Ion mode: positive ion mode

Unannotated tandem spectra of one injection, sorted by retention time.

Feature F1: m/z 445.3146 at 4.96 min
Strong, above 50% of base peak: 445.314
Weak, below 15%: 149.095	161.136	273.223	274.225	306.279

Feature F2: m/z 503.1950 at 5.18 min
Strong, above 50% of base peak: 219.174
Medium, 15-50%: 156.011
Weak, below 15%: 220.179	374.181	433.259

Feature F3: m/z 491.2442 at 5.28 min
Strong, above 50% of base peak: 137.060
Weak, below 15%: 138.063	151.035	151.075	163.075	165.089	175.073	189.090	267.101	299.126

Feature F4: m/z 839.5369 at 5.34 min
Strong, above 50% of base peak: 839.534
Weak, below 15%: 395.330	421.270	459.244	766.488

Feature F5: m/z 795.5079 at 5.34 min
Strong, above 50% of base peak: 795.508
Weak, below 15%: 397.243	415.254	416.255	433.263	434.266	451.272	452.276	792.550	793.547

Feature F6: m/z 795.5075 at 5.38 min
Strong, above 50% of base peak: 795.504
Weak, below 15%: 326.171	327.184	363.229	415.252	421.273	422.273	434.265	792.556

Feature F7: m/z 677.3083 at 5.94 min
Strong, above 50% of base peak: 677.306
Weak, below 15%: 159.042	351.157	352.156

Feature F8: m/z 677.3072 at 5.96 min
Strong, above 50% of base peak: 677.309
Weak, below 15%: 351.156

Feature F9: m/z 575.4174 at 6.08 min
Strong, above 50% of base peak: 575.413
Medium, 15-50%: 413.378
Weak, below 15%: 145.106	147.115	159.116	395.366	396.371	414.378	535.264	572.023

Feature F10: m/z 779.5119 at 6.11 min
Strong, above 50% of base peak: 779.513
Weak, below 15%: 779.327

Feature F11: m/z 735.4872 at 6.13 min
Strong, above 50% of base peak: 735.488
Weak, below 15%: 735.324

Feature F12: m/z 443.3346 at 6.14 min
Strong, above 50% of base peak: 443.335
Medium, 15-50%: 342.113	344.123	346.122
Weak, below 15%: 147.118	343.121	347.122	357.138	374.105	376.116

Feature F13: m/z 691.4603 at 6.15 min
Strong, above 50% of base peak: 691.460
Weak, below 15%: 311.296	395.210	661.402

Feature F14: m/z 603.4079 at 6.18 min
Strong, above 50% of base peak: 603.408
Weak, below 15%: 123.116	138.056	601.484

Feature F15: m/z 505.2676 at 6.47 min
Strong, above 50% of base peak: 136.053
Medium, 15-50%: 124.113	138.050
Weak, below 15%: 123.116	137.055	162.067

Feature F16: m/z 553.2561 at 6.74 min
Strong, above 50% of base peak: 550.628
Medium, 15-50%: 551.634	553.255
Weak, below 15%: 340.323

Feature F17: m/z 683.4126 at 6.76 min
Strong, above 50% of base peak: 683.412
Weak, below 15%: 311.293	339.256	341.266	342.264	365.140	366.129

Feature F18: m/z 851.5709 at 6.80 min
Strong, above 50% of base peak: 851.569
Weak, below 15%: 183.147	211.147	284.268	326.169	439.259	485.358	649.216	745.384	849.868

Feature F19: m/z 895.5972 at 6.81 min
Strong, above 50% of base peak: 895.599
Weak, below 15%: 116.814	485.362

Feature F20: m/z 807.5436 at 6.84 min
Strong, above 50% of base peak: 807.543
Weak, below 15%: 173.079	659.286	660.288	728.203	729.221	730.204	747.217

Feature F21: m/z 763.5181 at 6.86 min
Strong, above 50% of base peak: 763.518
Weak, below 15%: 124.088	284.268	721.254	739.272

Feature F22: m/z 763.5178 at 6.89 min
Strong, above 50% of base peak: 763.519
Weak, below 15%: 161.139	760.492	760.981	761.489

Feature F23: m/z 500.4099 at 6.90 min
Strong, above 50% of base peak: 454.404	500.411
Medium, 15-50%: 455.408
Weak, below 15%: 137.135	327.250	456.407	482.393

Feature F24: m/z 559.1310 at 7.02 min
Strong, above 50% of base peak: 559.130
Weak, below 15%: 184.885	283.046	287.004	301.064	301.213	337.238	356.070	357.070	557.368

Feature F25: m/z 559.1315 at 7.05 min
Strong, above 50% of base peak: 559.132
Weak, below 15%: 285.002	287.003	301.060	355.073	357.073	557.370	557.428

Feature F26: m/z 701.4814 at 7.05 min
Strong, above 50% of base peak: 701.481
Weak, below 15%: 311.295	312.297

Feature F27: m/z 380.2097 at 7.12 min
Strong, above 50% of base peak: 170.996	185.011	189.006	199.026
Medium, 15-50%: 131.000	153.020	174.990	187.006	199.001	203.022

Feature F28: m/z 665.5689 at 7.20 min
Strong, above 50% of base peak: 665.570
Weak, below 15%: 121.013	137.009	153.005	283.264	311.293	339.183	391.306	643.588	663.439

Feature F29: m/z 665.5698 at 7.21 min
Strong, above 50% of base peak: 665.570
Medium, 15-50%: 311.294
Weak, below 15%: 121.013	137.010	153.003	283.261	327.227	391.308	643.585	663.344

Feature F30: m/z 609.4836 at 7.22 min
Strong, above 50% of base peak: 327.228
Medium, 15-50%: 328.230
Weak, below 15%: 283.265	311.290	329.238	607.384

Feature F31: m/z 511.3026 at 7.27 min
Strong, above 50% of base peak: 511.303
Weak, below 15%: 256.260	257.264	283.264	371.167

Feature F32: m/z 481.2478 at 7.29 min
Strong, above 50% of base peak: 481.249
Weak, below 15%: 153.019	184.886	217.250	425.192

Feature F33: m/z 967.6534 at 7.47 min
Strong, above 50% of base peak: 967.652
Weak, below 15%: 966.630

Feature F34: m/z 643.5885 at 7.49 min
Strong, above 50% of base peak: 121.014	137.009	171.015	391.306
Medium, 15-50%: 153.004	155.018	373.294	392.309	643.586
Weak, below 15%: 625.579

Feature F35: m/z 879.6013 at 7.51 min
Strong, above 50% of base peak: 879.600
Weak, below 15%: 877.585

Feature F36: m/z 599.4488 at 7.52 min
Strong, above 50% of base peak: 599.449
Weak, below 15%: 80.948	123.042	145.104	184.890	197.010	596.550	597.443

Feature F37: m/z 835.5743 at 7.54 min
Strong, above 50% of base peak: 835.575
Weak, below 15%: 833.554

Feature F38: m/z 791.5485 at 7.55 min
Strong, above 50% of base peak: 791.548
Weak, below 15%: 312.301	789.538

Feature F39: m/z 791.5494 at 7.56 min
Strong, above 50% of base peak: 791.549

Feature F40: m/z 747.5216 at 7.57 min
Strong, above 50% of base peak: 747.523

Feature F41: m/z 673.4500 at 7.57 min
Strong, above 50% of base peak: 673.448
Weak, below 15%: 670.543	671.484

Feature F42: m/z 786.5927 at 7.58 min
Strong, above 50% of base peak: 311.297
Medium, 15-50%: 312.297
Weak, below 15%: 89.062

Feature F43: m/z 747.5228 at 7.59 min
Strong, above 50% of base peak: 747.523

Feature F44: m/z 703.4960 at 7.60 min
Strong, above 50% of base peak: 703.497

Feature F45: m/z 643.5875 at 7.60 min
Strong, above 50% of base peak: 121.014	137.008	171.014	391.308
Medium, 15-50%: 122.016	153.004	373.290	392.309	643.587
Weak, below 15%: 155.019

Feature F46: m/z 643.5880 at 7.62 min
Strong, above 50% of base peak: 121.014	137.009	153.003	171.014	391.306
Medium, 15-50%: 373.294	392.313	643.589
Weak, below 15%: 172.012	393.304

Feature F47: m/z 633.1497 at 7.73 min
Strong, above 50% of base peak: 633.151
Weak, below 15%: 223.061	299.068	329.238	355.070	357.069	361.026	519.268	525.455	631.430

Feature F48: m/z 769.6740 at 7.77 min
Strong, above 50% of base peak: 769.676
Medium, 15-50%: 179.000	194.997	197.012	213.004
Weak, below 15%: 180.004	198.993	229.002	357.279	449.295

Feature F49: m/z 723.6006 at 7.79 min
Strong, above 50% of base peak: 685.435	723.599
Medium, 15-50%: 686.439
Weak, below 15%: 495.276	496.276	551.329	663.456

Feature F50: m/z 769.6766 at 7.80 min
Strong, above 50% of base peak: 769.674
Medium, 15-50%: 179.001	194.999	197.011
Weak, below 15%: 210.993	213.005	229.003	249.079	281.105	435.279

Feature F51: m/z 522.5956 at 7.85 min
Strong, above 50% of base peak: 522.598
Weak, below 15%: 80.948	298.351	519.261	520.260

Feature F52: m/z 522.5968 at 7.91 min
Strong, above 50% of base peak: 522.596
Weak, below 15%: 219.174	298.350	477.355	519.258	520.268

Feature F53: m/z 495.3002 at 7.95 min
Strong, above 50% of base peak: 495.300
Weak, below 15%: 97.103	325.273	441.215

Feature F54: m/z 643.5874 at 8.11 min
Strong, above 50% of base peak: 121.014	137.009	153.004	171.015	391.306	643.587
Medium, 15-50%: 138.009	361.233	373.295	392.308

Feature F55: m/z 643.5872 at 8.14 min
Strong, above 50% of base peak: 121.014	137.008	391.307	643.588
Medium, 15-50%: 153.003	155.020	171.014	373.296	392.306	625.577

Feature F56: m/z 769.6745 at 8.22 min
Strong, above 50% of base peak: 769.673
Medium, 15-50%: 164.986	179.001	194.997	197.011	213.006
Weak, below 15%: 180.001	180.982	229.002	599.465

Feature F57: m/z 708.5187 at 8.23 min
Strong, above 50% of base peak: 227.144	309.261	355.263
Medium, 15-50%: 149.133	213.168	311.292	337.256	356.264	412.284	430.290

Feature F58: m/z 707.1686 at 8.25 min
Strong, above 50% of base peak: 707.168
Weak, below 15%: 223.064	341.021	355.070	356.070	357.069	358.068	361.029	371.107	431.088

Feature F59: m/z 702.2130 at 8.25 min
Strong, above 50% of base peak: 355.070
Medium, 15-50%: 223.065	281.051	285.010	299.062	341.018	356.070	359.028	371.101	429.091

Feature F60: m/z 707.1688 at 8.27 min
Strong, above 50% of base peak: 707.169
Weak, below 15%: 223.064	283.051	285.008	300.066	343.014	355.070	356.072	357.070	431.090

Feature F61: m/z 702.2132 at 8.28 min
Strong, above 50% of base peak: 355.071
Medium, 15-50%: 223.065	281.051	285.010	299.062	341.019	356.071	359.029	371.101	429.091

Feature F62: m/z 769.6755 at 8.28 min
Strong, above 50% of base peak: 769.674
Medium, 15-50%: 179.001	194.997	197.013	213.008
Weak, below 15%: 164.987	180.980	210.994	229.003	435.282

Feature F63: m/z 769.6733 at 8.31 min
Strong, above 50% of base peak: 769.674
Medium, 15-50%: 179.002	194.997	197.013	229.003
Weak, below 15%: 210.991	213.009	727.445	728.431	729.444

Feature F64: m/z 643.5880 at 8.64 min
Strong, above 50% of base peak: 121.013	137.009	153.003	391.306	643.585
Medium, 15-50%: 155.021	171.014	373.296	392.310
Weak, below 15%: 138.007

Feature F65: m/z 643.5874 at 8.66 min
Strong, above 50% of base peak: 121.014	137.009	153.004	391.306	643.587
Medium, 15-50%: 155.019	171.015	373.295	392.310
Weak, below 15%: 625.584

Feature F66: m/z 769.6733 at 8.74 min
Strong, above 50% of base peak: 769.672
Medium, 15-50%: 179.001	194.996	197.012
Weak, below 15%: 164.986	180.982	210.992	213.007	214.987	229.001

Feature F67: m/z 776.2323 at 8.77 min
Strong, above 50% of base peak: 355.070
Medium, 15-50%: 223.064	281.051	285.010	299.063	356.071	357.069	359.028	371.102	429.089

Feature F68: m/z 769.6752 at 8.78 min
Strong, above 50% of base peak: 769.676
Medium, 15-50%: 179.002	194.996	197.012	213.006
Weak, below 15%: 164.985	180.980	210.992	214.986	229.001

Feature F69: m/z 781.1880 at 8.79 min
Strong, above 50% of base peak: 781.188
Medium, 15-50%: 355.070
Weak, below 15%: 223.065	281.051	285.011	299.062	356.069	357.068	359.030	361.030

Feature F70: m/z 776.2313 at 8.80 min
Strong, above 50% of base peak: 355.070
Medium, 15-50%: 223.064	285.011	299.062	341.020	356.071	357.072	359.029	371.101	429.089

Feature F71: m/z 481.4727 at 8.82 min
Strong, above 50% of base peak: 226.217	282.280
Medium, 15-50%: 198.184	225.231	243.243	283.283	310.310
Weak, below 15%: 227.220	281.297	299.304

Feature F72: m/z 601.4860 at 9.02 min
Strong, above 50% of base peak: 179.002	601.487
Medium, 15-50%: 164.986	180.980	194.997	197.011	213.006	214.987	229.003	263.098

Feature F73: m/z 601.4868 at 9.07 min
Strong, above 50% of base peak: 179.002	601.485
Medium, 15-50%: 164.986	194.996	197.011	210.990	213.006	229.001	249.079	267.090

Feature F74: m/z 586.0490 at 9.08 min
Strong, above 50% of base peak: 558.017
Medium, 15-50%: 475.993	586.049
Weak, below 15%: 107.089	311.001	413.979	455.988	559.019	571.427	583.323

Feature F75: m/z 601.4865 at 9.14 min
Strong, above 50% of base peak: 179.001	194.997	601.487
Medium, 15-50%: 164.986	180.982	197.011	210.992	213.007	214.992	229.004

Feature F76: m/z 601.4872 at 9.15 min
Strong, above 50% of base peak: 179.001	601.486
Medium, 15-50%: 180.981	194.995	197.013	210.993	213.006	229.003	249.080	267.091

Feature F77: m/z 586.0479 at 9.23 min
Strong, above 50% of base peak: 558.017
Medium, 15-50%: 586.048
Weak, below 15%: 121.101	189.112	393.972	413.974	455.982	475.996	495.998	559.019

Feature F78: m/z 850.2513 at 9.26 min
Strong, above 50% of base peak: 355.070
Medium, 15-50%: 223.064	281.052	299.063	341.021	356.071	357.068	359.031	371.102	429.089

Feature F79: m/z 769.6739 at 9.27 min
Strong, above 50% of base peak: 769.675
Medium, 15-50%: 179.002	194.996	197.013	229.002
Weak, below 15%: 164.984	180.980	210.992	213.006	435.278

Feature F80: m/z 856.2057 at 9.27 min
Strong, above 50% of base peak: 856.205
Medium, 15-50%: 355.070	356.072	357.070
Weak, below 15%: 299.069	343.013	358.067	359.033	371.101	373.098

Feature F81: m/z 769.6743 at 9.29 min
Strong, above 50% of base peak: 769.675
Medium, 15-50%: 179.002	194.994	197.012	213.007	229.002
Weak, below 15%: 164.985	180.980	198.990	214.987

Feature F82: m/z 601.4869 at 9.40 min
Strong, above 50% of base peak: 179.001	194.996	601.485
Medium, 15-50%: 164.986	180.981	197.012	210.991	213.006	229.002	249.080

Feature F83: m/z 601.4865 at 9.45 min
Strong, above 50% of base peak: 179.001	194.997	601.487
Medium, 15-50%: 164.985	180.982	197.012	210.992	213.006	229.003
Weak, below 15%: 198.991

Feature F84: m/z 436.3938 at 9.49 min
Strong, above 50% of base peak: 436.394
Weak, below 15%: 134.097	148.109	213.005	254.133	336.270	337.272	350.290	351.284

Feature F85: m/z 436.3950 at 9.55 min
Strong, above 50% of base peak: 436.396
Weak, below 15%: 81.071	134.099	197.011	336.264	337.277	350.281

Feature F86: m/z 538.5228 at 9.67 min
Strong, above 50% of base peak: 282.279
Medium, 15-50%: 264.269	283.282	520.509	536.579
Weak, below 15%: 252.270	270.280	281.295	299.306	521.510

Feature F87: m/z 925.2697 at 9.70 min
Strong, above 50% of base peak: 355.069	922.008
Medium, 15-50%: 299.064	341.018	356.072	357.068	359.028	371.102	429.090	445.122

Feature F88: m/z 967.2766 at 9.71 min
Strong, above 50% of base peak: 355.071	429.090
Medium, 15-50%: 281.050	299.064	341.021	356.066	357.069	359.029	371.101	430.094

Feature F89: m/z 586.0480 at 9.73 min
Strong, above 50% of base peak: 558.017
Medium, 15-50%: 559.017	586.049
Weak, below 15%: 393.963	413.981	455.989	475.994	566.558

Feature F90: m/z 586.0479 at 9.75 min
Strong, above 50% of base peak: 558.017
Medium, 15-50%: 475.991	586.048
Weak, below 15%: 393.974	413.970	455.991	559.016

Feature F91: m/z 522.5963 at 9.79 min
Strong, above 50% of base peak: 522.599
Weak, below 15%: 149.044	207.037	223.064	225.043	226.045	281.054	299.065	300.064	519.352

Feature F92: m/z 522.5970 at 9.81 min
Strong, above 50% of base peak: 522.597
Medium, 15-50%: 225.043
Weak, below 15%: 268.265	281.052	282.278	299.062

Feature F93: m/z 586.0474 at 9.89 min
Strong, above 50% of base peak: 558.016
Medium, 15-50%: 475.998	586.048
Weak, below 15%: 310.304	311.947	393.976	413.974	416.955	455.987	559.020

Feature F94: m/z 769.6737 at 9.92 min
Strong, above 50% of base peak: 769.670
Medium, 15-50%: 179.001	194.996	197.012	213.008
Weak, below 15%: 180.979	210.993	229.005	263.101	435.282

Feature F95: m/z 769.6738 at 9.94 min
Strong, above 50% of base peak: 769.672
Medium, 15-50%: 179.003	194.997	197.010	213.006
Weak, below 15%: 164.985	180.981	229.001	267.088	435.279
